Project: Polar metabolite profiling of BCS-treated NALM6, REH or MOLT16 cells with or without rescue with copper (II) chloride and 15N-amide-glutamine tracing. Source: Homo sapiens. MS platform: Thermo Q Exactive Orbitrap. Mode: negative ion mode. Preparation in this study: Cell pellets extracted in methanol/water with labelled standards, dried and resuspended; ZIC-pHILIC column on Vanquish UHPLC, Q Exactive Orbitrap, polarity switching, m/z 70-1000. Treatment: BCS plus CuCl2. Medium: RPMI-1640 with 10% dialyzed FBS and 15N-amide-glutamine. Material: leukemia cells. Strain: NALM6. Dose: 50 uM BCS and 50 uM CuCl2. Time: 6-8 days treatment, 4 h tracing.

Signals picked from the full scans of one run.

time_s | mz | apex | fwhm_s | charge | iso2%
532 | 103.004 | 2.3e6 | 7 | - | -
532 | 111.010 | 2.2e6 | 6 | 1 | -
532 | 88.041 | 2.2e6 | 7 | - | -
532 | 309.047 | 1.9e6 | 3 | 1 | -
532 | 169.993 | 1.8e6 | 6 | - | -
532 | 98.967 | 1.8e6 | 10 | - | -
532 | 89.025 | 1.7e6 | 7 | - | -
532 | 152.990 | 1.7e6 | 6 | - | -
532 | 80.965 | 1.6e6 | 9 | - | -
532 | 209.031 | 1.6e6 | 6 | - | -
532 | 138.988 | 1.6e6 | 4 | - | -
532 | 208.987 | 1.6e6 | 6 | - | -
532 | 350.976 | 1.4e6 | 3 | 1 | -
532 | 133.016 | 1.4e6 | 6 | - | -
532 | 117.021 | 1.2e6 | 7 | - | -
532 | 182.989 | 1.2e6 | 6 | - | -
532 | 75.009 | 1.1e6 | 9 | - | -
532 | 179.021 | 1.0e6 | 6 | - | -
532 | 88.988 | 1.0e6 | 9 | - | -
532 | 85.030 | 9.8e5 | 6 | - | -
532 | 130.016 | 9.7e5 | 6 | - | -
532 | 357.068 | 9.7e5 | 4 | 1 | -
532 | 88.004 | 9.6e5 | 10 | - | -
532 | 119.037 | 8.6e5 | 6 | - | -
532 | 325.042 | 8.5e5 | 3 | - | -
532 | 112.990 | 8.5e5 | 7 | - | -
532 | 218.031 | 8.1e5 | 6 | - | -
532 | 229.987 | 7.8e5 | 5 | - | -
532 | 206.032 | 7.8e5 | 6 | - | -
532 | 128.001 | 6.5e5 | 4 | - | -
532 | 214.997 | 6.5e5 | 6 | - | -
532 | 106.997 | 6.5e5 | 6 | - | -
532 | 100.041 | 6.3e5 | 7 | - | -
532 | 76.970 | 5.8e5 | 6 | - | -
532 | 210.984 | 4.9e5 | 6 | - | -
532 | 181.992 | 4.8e5 | 6 | - | -
532 | 281.052 | 4.7e5 | 3 | - | -
532 | 83.014 | 4.5e5 | 6 | - | -
532 | 72.993 | 4.5e5 | 6 | - | -
532 | 102.020 | 4.3e5 | 7 | - | -
532 | 160.027 | 4.1e5 | 6 | - | -
532 | 130.064 | 4.0e5 | 7 | - | -
532 | 110.026 | 3.9e5 | 10 | - | -
532 | 110.993 | 3.6e5 | 6 | - | -
532 | 189.005 | 3.2e5 | 4 | - | -
532 | 95.980 | 3.1e5 | 6 | - | -
532 | 118.016 | 2.7e5 | 6 | - | -
532 | 327.058 | 2.5e5 | 3 | - | -
532 | 116.037 | 2.4e5 | 9 | - | -
532 | 92.048 | 2.4e5 | 6 | - | -
532 | 172.027 | 2.3e5 | 7 | - | -
532 | 81.046 | 2.2e5 | 7 | - | -
532 | 91.022 | 2.2e5 | 9 | - | -
532 | 167.006 | 1.9e5 | 7 | - | -
532 | 166.016 | 1.7e5 | 12 | - | -
532 | 380.986 | 1.7e5 | 4 | - | -
532 | 131.037 | 1.7e5 | 9 | - | -
532 | 329.073 | 1.7e5 | 4 | - | -
532 | 73.030 | 1.7e5 | 9 | - | -
532 | 193.009 | 1.7e5 | 6 | - | -
534 | 383.047 | 8.0e5 | 4 | 1 | -
534 | 319.032 | 4.0e5 | 4 | - | -
534 | 371.047 | 3.5e5 | 4 | - | -
534 | 345.068 | 2.7e5 | 4 | - | -
534 | 401.057 | 2.6e5 | 4 | - | -
534 | 375.999 | 2.0e5 | 4 | - | -
534 | 323.043 | 1.9e5 | 5 | - | -
534 | 143.000 | 2.5e6 | 6 | 1 | 11
534 | 335.043 | 2.5e6 | 5 | 1 | -
534 | 371.019 | 2.4e6 | 4 | 1 | 4
534 | 336.063 | 2.4e6 | 4 | - | -
534 | 242.081 | 2.3e6 | 3 | - | -
534 | 130.052 | 2.1e6 | 15 | - | -
534 | 169.015 | 2.1e6 | 6 | - | -
534 | 138.021 | 2.1e6 | 13 | - | -
534 | 182.011 | 2.0e6 | 6 | 1 | -
534 | 383.064 | 2.0e6 | 4 | 1 | -
534 | 439.090 | 1.9e6 | 3 | 1 | -
534 | 308.068 | 1.9e6 | 3 | - | -
534 | 195.052 | 1.9e6 | 6 | - | -
534 | 292.073 | 1.7e6 | 5 | 1 | 32
534 | 307.048 | 1.7e6 | 4 | - | -
534 | 319.048 | 1.6e6 | 4 | 1 | 16
534 | 256.096 | 1.6e6 | 3 | 1 | -
534 | 291.073 | 1.4e6 | 4 | - | -
534 | 197.023 | 1.4e6 | 6 | - | -
534 | 363.038 | 1.3e6 | 4 | - | -
534 | 168.014 | 1.3e6 | 15 | - | -
534 | 231.063 | 1.2e6 | 5 | - | -
534 | 124.000 | 1.1e6 | 6 | - | -
534 | 151.005 | 1.0e6 | 6 | - | -
534 | 323.062 | 1.0e6 | 4 | 1 | -
534 | 334.078 | 1.0e6 | 3 | - | -
534 | 351.038 | 9.0e5 | 5 | - | -
534 | 261.062 | 9.0e5 | 4 | 1 | -
534 | 269.015 | 9.0e5 | 4 | - | -
534 | 422.144 | 8.6e5 | 4 | 1 | -
534 | 276.988 | 8.5e5 | 3 | - | -
534 | 369.085 | 7.6e5 | 4 | - | -
534 | 352.058 | 7.5e5 | 4 | - | -
534 | 213.983 | 7.5e5 | 6 | - | -
534 | 382.966 | 7.3e5 | 4 | - | -
534 | 247.046 | 7.2e5 | 3 | - | -
534 | 382.080 | 7.2e5 | 3 | 1 | -
534 | 229.977 | 6.9e5 | 5 | - | -
534 | 335.017 | 6.7e5 | 3 | 1 | -
534 | 262.057 | 6.6e5 | 4 | - | -
534 | 391.033 | 6.6e5 | 3 | - | -
534 | 125.026 | 6.5e5 | 6 | - | -
534 | 380.064 | 6.4e5 | 4 | 1 | 92
534 | 377.054 | 6.4e5 | 3 | - | -
534 | 334.047 | 6.2e5 | 5 | - | -
534 | 438.094 | 6.2e5 | 3 | - | -
534 | 563.949 | 5.8e5 | 3 | 1 | -
534 | 426.937 | 5.8e5 | 4 | - | -
534 | 279.053 | 5.6e5 | 4 | - | -
534 | 249.026 | 5.5e5 | 3 | - | -
534 | 439.149 | 5.4e5 | 4 | - | -
534 | 381.049 | 5.3e5 | 4 | - | -
534 | 664.119 | 5.3e5 | 3 | 1 | -
534 | 255.234 | 5.3e5 | 3 | - | -
534 | 287.041 | 5.2e5 | 3 | - | -
534 | 277.057 | 5.0e5 | 4 | - | -
534 | 305.052 | 5.0e5 | 5 | - | -
534 | 193.036 | 4.9e5 | 6 | - | -
534 | 234.063 | 4.9e5 | 3 | - | -
534 | 185.988 | 4.8e5 | 6 | - | -
534 | 215.057 | 4.8e5 | 6 | - | -
534 | 402.117 | 4.7e5 | 3 | - | -
534 | 226.013 | 4.6e5 | 5 | - | -
534 | 203.021 | 4.6e5 | 15 | - | -
534 | 235.047 | 4.5e5 | 3 | - | -
534 | 122.993 | 4.5e5 | 7 | - | -
534 | 409.099 | 4.3e5 | 4 | - | -
534 | 260.993 | 4.3e5 | 3 | - | -
534 | 226.049 | 4.3e5 | 4 | - | -
534 | 379.033 | 4.0e5 | 5 | - | -
534 | 159.031 | 4.0e5 | 6 | - | -
534 | 155.036 | 4.0e5 | 6 | - | -
534 | 121.031 | 3.9e5 | 24 | - | -
534 | 275.014 | 3.9e5 | 4 | - | -
534 | 233.067 | 3.9e5 | 5 | - | -
534 | 162.042 | 3.7e5 | 9 | - | -
534 | 367.069 | 3.6e5 | 3 | - | -
534 | 451.090 | 3.6e5 | 3 | - | -
534 | 187.023 | 3.5e5 | 6 | - | -
534 | 138.004 | 3.5e5 | 4 | - | -
534 | 362.993 | 3.5e5 | 5 | - | -
534 | 263.022 | 3.4e5 | 3 | - | -
534 | 284.041 | 3.4e5 | 4 | - | -
534 | 586.992 | 3.4e5 | 6 | - | -
534 | 306.052 | 3.3e5 | 3 | - | -
534 | 345.028 | 3.3e5 | 5 | - | -
534 | 263.041 | 3.1e5 | 4 | - | -
534 | 409.044 | 3.1e5 | 4 | - | -
534 | 238.979 | 3.0e5 | 5 | - | -
534 | 231.052 | 3.0e5 | 4 | - | -
534 | 373.045 | 3.0e5 | 3 | - | -
534 | 293.177 | 3.0e5 | 4 | - | -
534 | 448.123 | 3.0e5 | 5 | - | -
534 | 362.042 | 2.9e5 | 3 | - | -
534 | 419.064 | 2.8e5 | 2 | - | -
534 | 222.992 | 2.8e5 | 5 | - | -
534 | 350.042 | 2.8e5 | 4 | - | -
534 | 320.063 | 2.7e5 | 5 | - | -
534 | 174.042 | 2.7e5 | 6 | - | -
534 | 153.032 | 2.7e5 | 21 | - | -
534 | 152.037 | 2.6e5 | 25 | - | -
534 | 349.041 | 2.6e5 | 5 | - | -
534 | 223.000 | 2.5e5 | 5 | - | -
534 | 379.068 | 2.4e5 | 5 | - | -
534 | 141.021 | 2.4e5 | 9 | - | -
534 | 333.045 | 2.4e5 | 5 | - | -
534 | 436.081 | 2.4e5 | 2 | - | -
534 | 211.002 | 2.4e5 | 7 | - | -
534 | 302.052 | 2.3e5 | 3 | - | -
534 | 316.067 | 2.3e5 | 4 | - | -
534 | 381.084 | 2.3e5 | 3 | - | -
534 | 362.054 | 2.3e5 | 3 | - | -
534 | 166.055 | 2.2e5 | 6 | - | -
534 | 293.069 | 2.2e5 | 2 | - | -
534 | 321.081 | 2.1e5 | 2 | - | -
534 | 390.037 | 2.0e5 | 3 | - | -
534 | 303.036 | 2.0e5 | 2 | - | -
534 | 333.028 | 1.9e5 | 6 | - | -
534 | 268.018 | 1.9e5 | 5 | - | -
534 | 140.037 | 1.8e5 | 7 | - | -
534 | 237.062 | 1.8e5 | 5 | - | -
534 | 217.036 | 1.8e5 | 6 | - | -
534 | 355.035 | 1.7e5 | 4 | - | -
534 | 316.117 | 1.7e5 | 4 | - | -
534 | 277.995 | 1.7e5 | 4 | - | -
534 | 283.265 | 1.7e5 | 9 | - | -
534 | 274.057 | 1.7e5 | 4 | - | -
534 | 397.079 | 1.7e5 | 6 | - | -
538 | 136.042 | 3.3e5 | 19 | - | -
540 | 144.008 | 1.7e6 | 4 | - | -
540 | 174.018 | 1.2e6 | 6 | - | -
541 | 339.075 | 2.9e6 | 4 | - | -
541 | 245.031 | 1.1e6 | 6 | - | -
541 | 435.079 | 1.0e6 | 4 | 1 | 12
541 | 348.050 | 6.3e5 | 6 | - | -
541 | 346.056 | 5.5e5 | 4 | - | -
541 | 272.089 | 4.2e5 | 6 | 1 | -
541 | 401.058 | 2.6e5 | 6 | - | -
543 | 335.063 | 4.8e5 | 4 | - | -
543 | 343.042 | 2.2e5 | 6 | 1 | -
543 | 365.054 | 2.7e6 | 6 | - | -
543 | 257.982 | 2.5e6 | 3 | 1 | 16
543 | 306.986 | 2.3e6 | 3 | 1 | -
543 | 662.104 | 1.5e6 | 4 | 1 | 19
543 | 212.076 | 8.6e5 | 15 | 1 | -
543 | 540.055 | 7.9e5 | 4 | 1 | 17
543 | 335.044 | 7.7e5 | 4 | - | -
543 | 363.038 | 6.6e5 | 4 | 1 | -
543 | 382.081 | 5.7e5 | 3 | - | -
543 | 409.044 | 4.5e5 | 4 | 1 | -
543 | 255.234 | 4.4e5 | 6 | 1 | -
543 | 138.988 | 3.9e5 | 6 | - | -
543 | 168.044 | 3.7e5 | 7 | - | -
543 | 351.038 | 3.6e5 | 3 | - | -
543 | 408.060 | 3.6e5 | 4 | - | -
543 | 381.049 | 3.3e5 | 3 | - | -
543 | 379.033 | 2.9e5 | 4 | - | -
543 | 563.949 | 2.7e5 | 7 | - | -
543 | 362.042 | 2.5e5 | 3 | - | -
543 | 465.070 | 2.5e5 | 7 | - | -
543 | 191.038 | 2.3e5 | 4 | - | -
543 | 283.265 | 2.3e5 | 4 | 1 | -
543 | 276.988 | 2.3e5 | 4 | - | -
543 | 335.017 | 2.2e5 | 4 | - | -
543 | 143.109 | 2.1e5 | 13 | - | -
543 | 229.987 | 2.1e5 | 4 | - | -
543 | 426.070 | 1.8e5 | 3 | - | -
544 | 391.033 | 9.2e5 | 4 | - | -
544 | 345.028 | 2.4e5 | 7 | - | -
544 | 390.037 | 2.2e5 | 4 | - | -
544 | 383.986 | 2.1e5 | 7 | - | -
544 | 333.028 | 1.9e5 | 4 | - | -
544 | 226.997 | 3.0e6 | 3 | - | -
544 | 337.042 | 2.7e6 | 3 | 1 | -
544 | 192.024 | 1.9e6 | 6 | - | -
544 | 89.025 | 1.7e6 | 6 | - | -
544 | 161.011 | 1.6e6 | 6 | - | -
544 | 383.048 | 1.5e6 | 4 | 1 | -
544 | 71.014 | 1.2e6 | 6 | - | -
544 | 103.004 | 1.1e6 | 6 | - | -
544 | 85.030 | 6.6e5 | 6 | - | -
544 | 218.031 | 5.8e5 | 6 | - | -
544 | 385.063 | 5.2e5 | 3 | - | -
544 | 128.001 | 3.8e5 | 6 | - | -
544 | 339.058 | 2.8e5 | 3 | - | -
544 | 226.013 | 2.6e5 | 3 | - | -
547 | 265.057 | 2.3e6 | 8 | 1 | -
547 | 662.103 | 2.3e6 | 8 | 1 | 25
547 | 349.059 | 1.8e6 | 8 | 1 | -
547 | 245.031 | 1.3e6 | 10 | 1 | -
547 | 540.055 | 1.2e6 | 7 | 1 | 23
547 | 261.062 | 6.1e5 | 10 | - | -
547 | 317.032 | 5.1e5 | 6 | - | -
547 | 319.048 | 4.0e5 | 6 | - | -
547 | 361.023 | 4.0e5 | 6 | - | -
547 | 364.058 | 3.0e5 | 4 | - | -
547 | 283.265 | 2.8e5 | 10 | - | -
547 | 262.057 | 2.7e5 | 6 | - | -
547 | 338.018 | 2.5e5 | 4 | - | -
547 | 235.047 | 2.3e5 | 7 | - | -
547 | 335.018 | 2.0e5 | 7 | - | -
547 | 263.042 | 1.9e5 | 10 | - | -
547 | 362.994 | 1.8e5 | 10 | - | -
549 | 337.042 | 3.8e5 | 7 | - | -
549 | 278.999 | 2.1e5 | 7 | - | -
550 | 429.049 | 2.2e5 | 4 | - | -
550 | 382.966 | 2.2e5 | 10 | - | -
550 | 396.971 | 2.2e5 | 6 | - | -
550 | 367.028 | 2.0e5 | 7 | - | -
550 | 390.999 | 1.9e5 | 7 | - | -
550 | 421.064 | 1.7e5 | 11 | - | -
552 | 393.049 | 3.0e6 | 4 | 1 | -
552 | 408.060 | 3.0e6 | 4 | 1 | -
552 | 363.038 | 2.9e6 | 4 | 1 | -
552 | 347.043 | 2.6e6 | 4 | 1 | -
552 | 391.033 | 2.6e6 | 4 | 1 | -
552 | 570.998 | 2.6e6 | 4 | 1 | -
552 | 392.065 | 2.5e6 | 4 | - | -
552 | 365.054 | 2.4e6 | 4 | - | -
552 | 409.043 | 2.2e6 | 4 | - | -
552 | 374.054 | 1.8e6 | 4 | - | -
552 | 379.052 | 1.5e6 | 9 | 1 | -
552 | 229.987 | 1.4e6 | 4 | - | -
552 | 435.079 | 1.3e6 | 15 | - | -
552 | 390.050 | 1.2e6 | 4 | - | -
552 | 364.992 | 1.2e6 | 4 | - | -
552 | 357.028 | 1.2e6 | 4 | - | -
552 | 351.040 | 1.1e6 | 4 | - | -
552 | 432.128 | 1.0e6 | 4 | - | -
552 | 335.044 | 1.0e6 | 4 | - | -
552 | 390.037 | 9.6e5 | 4 | - | -
552 | 449.075 | 9.4e5 | 7 | - | -
552 | 226.997 | 9.0e5 | 4 | - | -
552 | 387.038 | 8.7e5 | 6 | - | -
552 | 291.073 | 8.2e5 | 4 | - | -
552 | 383.065 | 7.9e5 | 4 | - | -
552 | 407.064 | 7.3e5 | 4 | - | -
552 | 382.064 | 7.0e5 | 4 | - | -
552 | 364.057 | 6.8e5 | 4 | - | -
552 | 348.063 | 6.6e5 | 4 | - | -
552 | 391.068 | 6.6e5 | 4 | - | -
552 | 335.063 | 6.6e5 | 4 | - | -
552 | 389.034 | 6.4e5 | 7 | - | -
552 | 362.042 | 6.1e5 | 4 | - | -
552 | 392.053 | 6.0e5 | 4 | - | -
552 | 379.033 | 6.0e5 | 6 | - | -
552 | 363.057 | 5.8e5 | 4 | - | -
552 | 549.060 | 5.5e5 | 6 | - | -
552 | 275.014 | 5.4e5 | 4 | - | -
552 | 233.031 | 5.4e5 | 4 | - | -
552 | 383.047 | 5.4e5 | 7 | - | -
552 | 386.066 | 5.3e5 | 7 | - | -
552 | 608.162 | 5.2e5 | 4 | - | -
552 | 456.087 | 5.1e5 | 9 | - | -
552 | 345.027 | 5.0e5 | 4 | - | -
552 | 371.020 | 4.9e5 | 4 | - | -
552 | 260.994 | 4.8e5 | 4 | - | -
552 | 320.063 | 4.7e5 | 4 | - | -
552 | 255.234 | 4.5e5 | 9 | - | -
552 | 426.938 | 4.4e5 | 4 | - | -
552 | 362.053 | 4.1e5 | 4 | - | -
552 | 403.969 | 4.0e5 | 4 | - | -
552 | 379.069 | 4.0e5 | 4 | - | -
552 | 499.055 | 3.8e5 | 4 | - | -
552 | 522.090 | 3.7e5 | 3 | - | -
552 | 563.949 | 3.7e5 | 9 | - | -
552 | 465.071 | 3.6e5 | 4 | - | -
552 | 343.043 | 3.5e5 | 7 | - | -
552 | 276.988 | 3.3e5 | 4 | - | -
552 | 287.041 | 3.3e5 | 6 | - | -
554 | 366.068 | 2.2e5 | 8 | - | -
556 | 253.003 | 2.3e6 | 5 | - | -
556 | 393.014 | 1.3e6 | 10 | - | -
556 | 322.022 | 1.1e6 | 8 | - | -
556 | 607.939 | 8.7e5 | 10 | - | -
556 | 229.977 | 8.4e5 | 7 | - | -
556 | 271.004 | 8.3e5 | 7 | - | -
556 | 234.992 | 8.3e5 | 7 | - | -
556 | 272.090 | 7.8e5 | 16 | - | -
556 | 347.043 | 7.7e5 | 7 | - | -
556 | 349.059 | 7.2e5 | 6 | - | -
556 | 409.099 | 7.0e5 | 8 | - | -
556 | 572.994 | 6.9e5 | 9 | - | -
556 | 432.128 | 6.7e5 | 6 | - | -
556 | 535.076 | 6.4e5 | 16 | - | -
556 | 365.037 | 6.4e5 | 15 | - | -
556 | 408.059 | 6.3e5 | 6 | - | -
556 | 341.073 | 6.2e5 | 6 | - | -
556 | 393.079 | 5.9e5 | 9 | - | -
556 | 375.015 | 4.4e5 | 8 | - | -
558 | 406.009 | 2.1e6 | 12 | - | -
558 | 375.003 | 1.5e6 | 9 | - | -
558 | 334.077 | 1.1e6 | 6 | - | -
558 | 437.021 | 6.6e5 | 19 | - | -
558 | 533.060 | 4.9e5 | 6 | - | -
559 | 389.014 | 1.4e6 | 11 | - | -
559 | 231.063 | 1.3e6 | 7 | 1 | -
559 | 229.987 | 7.9e5 | 3 | - | -
559 | 426.938 | 7.2e5 | 3 | - | -
559 | 276.988 | 7.1e5 | 3 | - | -
559 | 549.060 | 6.9e5 | 3 | - | -
559 | 392.053 | 6.2e5 | 3 | - | -
559 | 350.050 | 5.3e5 | 7 | - | -
560 | 364.991 | 1.4e6 | 9 | - | -
560 | 363.038 | 3.7e5 | 4 | - | -
560 | 541.025 | 2.2e5 | 4 | - | -
560 | 608.162 | 1.8e5 | 4 | - | -
562 | 260.992 | 2.5e6 | 4 | - | -
563 | 423.079 | 2.0e5 | 12 | - | -
563 | 543.061 | 1.8e5 | 13 | - | -
563 | 359.020 | 1.7e5 | 10 | - | -
563 | 351.080 | 5.1e5 | 12 | - | -
563 | 226.019 | 2.3e5 | 4 | - | -
563 | 351.233 | 2.2e5 | 4 | - | -
563 | 350.887 | 2.1e5 | 3 | - | -
563 | 383.047 | 1.7e5 | 13 | - | -
565 | 261.073 | 2.6e6 | 9 | - | -
565 | 682.129 | 1.9e5 | 14 | - | -
565 | 459.088 | 1.8e5 | 12 | - | -
568 | 565.037 | 1.7e5 | 13 | - | -
568 | 152.990 | 3.1e6 | 4 | - | -
568 | 169.993 | 3.0e6 | 4 | - | -
568 | 350.976 | 2.4e6 | 3 | 1 | -
568 | 347.044 | 4.5e5 | 6 | - | -
568 | 365.053 | 3.0e5 | 6 | - | -
568 | 335.044 | 2.9e5 | 6 | - | -
568 | 230.991 | 2.7e5 | 9 | - | -
568 | 398.956 | 2.7e5 | 6 | - | -
568 | 233.031 | 2.1e5 | 4 | - | -
568 | 381.049 | 1.8e5 | 6 | - | -
568 | 231.983 | 1.8e5 | 6 | - | -
568 | 309.047 | 1.7e5 | 4 | - | -
569 | 391.090 | 2.1e5 | 10 | - | -
